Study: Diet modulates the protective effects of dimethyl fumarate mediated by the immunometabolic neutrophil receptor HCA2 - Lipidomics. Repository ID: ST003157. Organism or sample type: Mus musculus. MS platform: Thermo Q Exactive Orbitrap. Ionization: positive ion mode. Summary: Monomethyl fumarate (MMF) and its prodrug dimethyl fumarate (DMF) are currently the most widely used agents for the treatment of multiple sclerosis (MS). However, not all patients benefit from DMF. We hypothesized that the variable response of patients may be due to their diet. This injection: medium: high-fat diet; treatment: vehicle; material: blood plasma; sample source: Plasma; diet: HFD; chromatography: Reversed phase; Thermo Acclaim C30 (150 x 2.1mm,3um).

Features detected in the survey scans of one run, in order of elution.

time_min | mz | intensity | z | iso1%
22.64 | 913.8611 | 7.1e5 | 1 | 67
22.64 | 908.9055 | 6.7e5 | 1 | 68
22.64 | 1336.2102 | 5.9e5 | 1 | 98
22.64 | 701.6847 | 3.9e5 | - | -
22.64 | 916.9108 | 2.9e5 | 1 | 62
22.64 | 895.8505 | 2.5e5 | - | -
22.68 | 974.9525 | 4.7e6 | 1 | 70
22.68 | 979.9072 | 3.1e6 | 1 | 72
22.68 | 1121.0245 | 6.1e5 | 1 | 82
22.68 | 1056.9943 | 5.7e5 | 1 | 77
22.68 | 1004.9621 | 5.6e5 | 1 | 60
22.68 | 957.9232 | 4.2e5 | - | -
22.68 | 891.8996 | 2.8e5 | - | -
22.71 | 675.6677 | 2.4e6 | 1 | 48
22.71 | 1000.9676 | 1.4e6 | 1 | 70
22.71 | 1109.0259 | 1.1e6 | 1 | 77
22.71 | 1005.9224 | 7.7e5 | 1 | 75
22.71 | 1030.9777 | 4.9e5 | 1 | 72
22.71 | 1113.9809 | 3.2e5 | 1 | 84
22.71 | 979.9495 | 2.4e5 | - | -
22.73 | 948.9366 | 6.3e6 | 1 | 69
22.73 | 953.8913 | 4.7e6 | 1 | 67
22.73 | 1147.0414 | 1.2e6 | 1 | 79
22.73 | 922.7909 | 7.6e5 | - | -
22.73 | 931.9090 | 6.1e5 | 1 | 69
22.73 | 924.8027 | 5.9e5 | - | -
22.73 | 877.7304 | 4.5e5 | - | -
22.73 | 1151.9968 | 3.8e5 | 1 | 82
22.73 | 901.7319 | 3.7e5 | 1 | 67
22.73 | 846.7580 | 3.1e5 | 1 | 63
22.73 | 927.7466 | 2.7e5 | 1 | 65
22.73 | 703.6986 | 2.6e5 | 1 | 54
22.80 | 1097.0260 | 3.4e6 | 1 | 77
22.80 | 922.9209 | 3.0e6 | 1 | 62
22.80 | 649.6520 | 2.9e6 | 1 | 49
22.80 | 927.8757 | 2.6e6 | 1 | 65
22.80 | 1071.0106 | 1.9e6 | 1 | 71
22.80 | 1101.9812 | 1.0e6 | 1 | 77
22.80 | 677.6837 | 7.4e5 | 1 | 46
22.80 | 1075.9655 | 6.2e5 | 1 | 67
